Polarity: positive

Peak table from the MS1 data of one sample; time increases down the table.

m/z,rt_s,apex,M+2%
543.204,871,2.4e1,-
506.473,871,1.6e1,-
705.467,872,4.7e1,-
497.312,872,3.4e1,-
433.242,872,3.3e1,-
680.486,872,4.7e1,-
141.964,872,3.5e1,-
772.522,872,3.2e1,-
338.340,872,2.1e1,-
245.884,872,1.9e1,-
142.990,872,1.6e1,-
758.517,873,7.1e1,-
270.605,873,4.4e1,-
302.982,873,3.9e1,-
158.970,873,1.8e1,-
723.463,873,4.6e1,-
968.566,873,2.1e1,-
165.992,873,2.0e1,-
641.336,873,1.8e1,-
561.421,874,4.2e1,-
502.222,874,3.4e1,-
600.422,874,3.1e1,-
601.423,874,2.3e1,-
759.518,874,3.5e1,-
512.234,874,3.1e1,-
284.918,874,2.1e1,-
724.481,874,1.9e1,-
304.984,874,1.8e1,-
158.965,875,1.9e1,-
674.444,875,1.8e1,-
144.985,875,1.8e1,-
182.972,875,5.6e1,-
764.474,875,4.3e1,-
399.204,875,2.3e1,-
508.491,875,2.0e1,-
272.101,876,1.9e1,-
101.070,876,1.9e1,-
101.073,876,2.6e1,-
114.018,876,1.6e1,-
578.195,877,3.3e1,-
186.985,877,3.1e1,-
506.262,877,3.3e1,-
639.139,877,2.4e1,-
141.987,878,4.9e1,-
507.267,878,3.9e1,-
352.325,878,2.5e1,-
186.981,879,3.8e1,-
484.293,879,1.6e1,-
337.274,879,1.6e1,-
601.426,879,4.3e1,-
636.301,879,2.7e1,-
696.370,879,1.6e1,-
449.272,880,4.5e1,-
498.308,880,1.9e1,-
158.971,880,1.9e1,-
381.250,880,1.8e1,-
659.290,880,5.6e1,-
387.140,880,2.6e1,-
312.271,880,2.3e1,-
617.429,881,7.5e1,-
497.318,881,6.1e1,-
737.382,881,5.8e1,-
600.427,881,5.8e1,-
599.420,881,5.7e1,-
659.300,881,4.8e1,-
668.347,881,2.8e1,-
633.427,881,2.8e1,-
383.689,881,2.5e1,-
624.835,881,2.4e1,-
602.451,881,1.8e1,-
665.408,881,1.7e1,-
599.412,881,5.1e1,-
754.512,881,4.8e1,-
616.417,881,4.5e1,-
547.406,881,4.2e1,-
537.188,881,2.4e1,-
468.282,881,2.1e1,-
765.373,881,1.9e1,-
384.187,882,4.3e1,-
1023.473,882,1.8e1,-
335.165,882,1.6e1,-
536.191,882,1.6e1,-
141.000,882,4.5e1,-
243.888,882,4.5e1,-
431.231,883,2.6e1,-
335.273,883,2.3e1,-
269.178,883,2.2e1,-
548.409,883,2.1e1,-
506.481,883,1.7e1,-
540.200,883,3.7e1,-
543.199,883,3.0e1,-
314.282,884,6.1e1,-
142.995,884,2.3e1,-
337.282,884,1.9e1,-
554.568,884,1.6e1,-
467.285,884,6.2e1,-
522.510,884,1.6e1,-
186.984,885,4.2e1,-
542.217,885,3.0e1,-
811.366,885,2.4e1,-
967.545,885,2.1e1,-
639.157,885,1.9e1,-
566.565,885,1.8e1,-
304.977,886,2.3e1,-
486.301,886,1.6e1,-
467.280,886,6.8e1,-
541.399,886,2.6e1,-
618.610,886,1.9e1,-
590.557,886,1.9e1,-
537.200,886,1.7e1,-
158.961,886,1.7e1,-
674.440,887,3.8e1,-
552.549,887,2.0e1,-
538.533,887,2.0e1,-
580.212,887,2.0e1,-
691.444,887,5.6e1,18
599.422,887,2.5e1,-
115.967,887,2.5e1,-
508.488,887,1.9e1,-
969.582,887,1.6e1,-
302.983,888,4.9e1,-
524.516,888,1.9e1,-
522.496,888,1.6e1,-
689.485,888,5.6e1,-
485.296,888,5.4e1,-
868.565,888,5.3e1,-
354.347,888,2.1e1,-
618.601,888,1.9e1,-
538.207,888,1.7e1,-
182.193,888,1.6e1,-
454.235,889,7.0e1,-
851.548,889,4.4e1,-
696.371,889,2.0e1,-
604.572,889,1.8e1,-
485.290,889,5.2e1,-
527.438,889,4.2e1,-
874.521,889,4.1e1,-
141.961,889,3.8e1,-
455.232,889,3.6e1,-
747.420,889,1.6e1,-
182.968,890,5.2e1,-
620.611,890,2.4e1,-
142.990,890,2.2e1,-
576.558,890,1.9e1,-
304.980,890,1.9e1,-
594.606,891,2.3e1,-
520.480,891,2.0e1,-
618.435,891,2.9e1,-
286.914,891,1.9e1,-
617.434,892,3.7e1,-
284.921,892,3.1e1,-
494.468,892,2.1e1,-
492.459,892,2.0e1,-
616.425,892,3.3e1,-
540.213,892,1.9e1,-
239.246,892,1.6e1,-
599.413,893,5.5e1,-
466.270,893,2.4e1,-
606.611,893,2.1e1,-
300.978,893,1.9e1,-
633.418,893,2.8e1,-
600.422,894,7.0e1,-
496.488,894,2.9e1,-
522.507,894,2.8e1,-
508.491,894,2.8e1,-
538.527,894,2.2e1,-
634.419,894,1.9e1,-
512.531,894,1.8e1,-
146.986,894,1.7e1,-
617.424,894,4.2e1,-
158.969,894,3.0e1,-
580.580,894,2.9e1,-
641.132,895,1.6e1,-
465.271,896,5.4e1,-
520.489,896,2.5e1,-
532.491,896,2.2e1,-
381.232,896,2.0e1,-
618.608,896,1.7e1,-
417.250,896,1.6e1,-
144.988,896,3.2e1,-
485.296,897,4.7e1,-
145.961,897,3.8e1,-
154.973,897,1.8e1,-
674.660,897,1.7e1,-
245.887,897,3.3e1,-
101.073,897,3.2e1,-
562.534,897,2.2e1,-
566.582,897,2.0e1,-
632.610,897,1.8e1,-
548.512,898,3.1e1,-
485.296,898,4.7e1,-
599.406,898,3.5e1,-
524.526,898,2.5e1,-
376.326,898,2.3e1,-
482.475,898,2.3e1,-
506.470,899,2.2e1,-
512.511,899,2.1e1,-
355.338,899,2.0e1,-
300.980,899,1.9e1,-
633.432,899,1.7e1,-
543.205,899,3.1e1,-
552.553,899,2.9e1,-
550.544,899,2.8e1,-
576.566,899,1.7e1,-
539.541,899,1.6e1,-
263.240,900,7.2e1,-
186.987,900,5.4e1,-
614.409,900,4.5e1,-
467.285,900,4.3e1,-
334.171,900,4.1e1,-
341.172,900,2.5e1,-
604.596,900,2.0e1,-
582.581,900,1.8e1,-
616.418,900,4.2e1,-
245.885,900,3.2e1,-
449.270,900,2.5e1,-
286.916,900,2.0e1,-
182.194,900,1.7e1,-
182.966,901,7.5e1,-
615.414,901,4.3e1,-
145.956,901,3.4e1,-
548.520,901,3.0e1,-
824.560,901,2.8e1,-
590.567,901,2.3e1,-
541.216,901,5.9e1,-
731.517,901,4.4e1,-
499.330,901,4.0e1,-
580.205,901,2.9e1,-
435.094,901,2.7e1,-
596.612,901,2.4e1,-
744.533,901,2.1e1,-
522.515,902,2.8e1,-
535.511,902,2.3e1,-
526.537,902,2.3e1,-
313.916,902,2.4e1,-
634.632,902,2.1e1,-
509.496,902,1.6e1,-
336.327,903,4.4e1,-
632.621,903,2.0e1,-
574.547,903,2.0e1,-
758.556,903,2.5e1,-
100.961,903,2.0e1,-
616.597,903,1.9e1,-
223.993,904,5.3e1,-
576.547,904,2.2e1,-
167.993,904,2.1e1,-
639.162,904,1.9e1,-
621.278,904,6.0e1,-
536.528,904,3.4e1,-
508.484,904,2.9e1,-
751.449,904,2.6e1,-
338.349,904,2.5e1,-
970.607,904,1.9e1,-
558.498,904,1.6e1,-
507.275,905,6.6e1,-
551.438,905,5.9e1,-
467.280,905,4.0e1,-
433.242,905,3.3e1,-
580.585,905,2.8e1,-
580.213,905,2.2e1,-
634.640,905,1.8e1,-
732.536,905,1.8e1,-
337.277,905,2.8e1,-
512.518,905,2.8e1,-
386.201,905,2.7e1,-
154.981,905,2.7e1,-
808.420,905,2.5e1,-
767.397,905,2.0e1,-
137.967,905,1.9e1,-
667.378,905,1.6e1,-
115.968,906,6.0e1,-
385.207,906,5.1e1,-
576.560,906,2.0e1,-
138.982,906,3.5e1,-
508.490,906,2.8e1,-
523.513,906,1.7e1,-
113.522,906,1.6e1,-
291.273,907,4.2e1,-
975.573,907,3.9e1,-
331.290,907,3.1e1,-
468.457,907,2.1e1,-
622.635,907,2.1e1,-
728.499,907,1.9e1,-
518.480,907,1.7e1,-
313.911,907,3.3e1,-
546.500,907,2.9e1,-
970.626,907,2.3e1,-
624.631,907,2.0e1,-
650.662,907,2.0e1,-
648.652,907,1.6e1,-
484.501,907,1.6e1,-
186.984,908,6.2e1,-
314.283,908,4.6e1,-
562.534,908,2.9e1,-
578.566,908,2.6e1,-
190.004,908,2.6e1,-
494.469,908,2.3e1,-
540.552,908,2.2e1,-
480.457,908,1.7e1,-
510.505,908,3.3e1,-
158.970,908,3.2e1,-
101.014,908,2.9e1,-
606.604,908,2.4e1,-
465.263,908,2.4e1,-
300.903,908,2.1e1,-
596.613,909,2.2e1,-
101.011,909,3.8e1,-
562.544,909,3.5e1,-
114.018,909,3.1e1,-
224.992,909,1.6e1,-
678.477,910,4.7e1,-
142.993,910,4.1e1,-
100.959,910,2.3e1,-
778.543,910,2.0e1,-
496.488,910,3.5e1,-
599.415,910,3.2e1,-
632.613,910,2.3e1,-
619.613,910,2.1e1,-
498.511,910,2.0e1,-
590.565,911,3.4e1,-
541.210,911,3.1e1,-
601.434,911,2.7e1,-
383.196,911,2.2e1,-
537.526,911,2.1e1,-
505.255,911,1.8e1,-
544.493,911,1.7e1,-
600.420,911,5.1e1,-
138.985,911,3.6e1,-
510.506,911,3.3e1,-
338.348,911,2.2e1,-
563.540,911,1.8e1,-
633.423,911,1.7e1,-
552.557,912,3.9e1,-
520.491,912,3.2e1,-
871.505,912,3.0e1,-
167.992,912,1.8e1,-
146.987,912,2.9e1,-
582.595,912,2.7e1,-
549.534,912,2.0e1,-
773.517,912,1.9e1,-
547.514,912,1.6e1,-
539.214,913,2.5e1,-
494.480,913,2.4e1,-
560.528,913,2.2e1,-
506.461,913,2.2e1,-
337.281,913,2.1e1,-
467.284,913,1.7e1,-
256.920,913,1.7e1,-
110.521,913,1.6e1,-
638.648,913,1.6e1,-
145.960,913,5.3e1,-
241.890,913,4.7e1,-
536.519,913,3.5e1,-
636.429,913,3.5e1,-
831.523,913,1.9e1,-
223.993,914,6.6e1,-
566.570,914,3.4e1,-
608.622,914,2.8e1,-
592.591,914,2.7e1,-
554.576,914,2.4e1,-
623.628,914,2.0e1,-
417.242,914,1.7e1,-
369.297,914,1.6e1,-
829.507,914,7.0e1,-
165.995,914,5.8e1,-
592.579,914,2.9e1,-
273.134,914,2.7e1,-
649.656,914,1.7e1,-
113.520,914,1.6e1,-
824.566,915,6.8e1,-
574.541,915,3.4e1,-
154.980,915,2.9e1,-
618.604,915,2.5e1,-
546.513,915,2.4e1,-
286.909,915,2.3e1,-
518.484,915,2.0e1,-
548.523,915,3.6e1,-
313.916,915,2.8e1,-
508.489,915,2.7e1,-
620.618,915,2.7e1,-
537.515,915,2.1e1,-
518.479,915,2.0e1,-
521.502,915,1.7e1,-
583.593,915,1.7e1,-
124.967,915,1.7e1,-
354.939,915,1.7e1,-
673.440,915,1.6e1,-
534.507,916,4.9e1,-
138.984,916,3.5e1,-
825.553,916,3.4e1,-
634.628,916,3.1e1,-
610.637,916,2.7e1,-
512.517,916,2.5e1,-
100.014,916,6.0e1,-
536.525,916,4.3e1,-
338.348,916,2.9e1,-
567.560,916,1.8e1,-
113.968,917,5.7e1,-
453.793,917,3.3e1,-
146.985,917,3.2e1,-
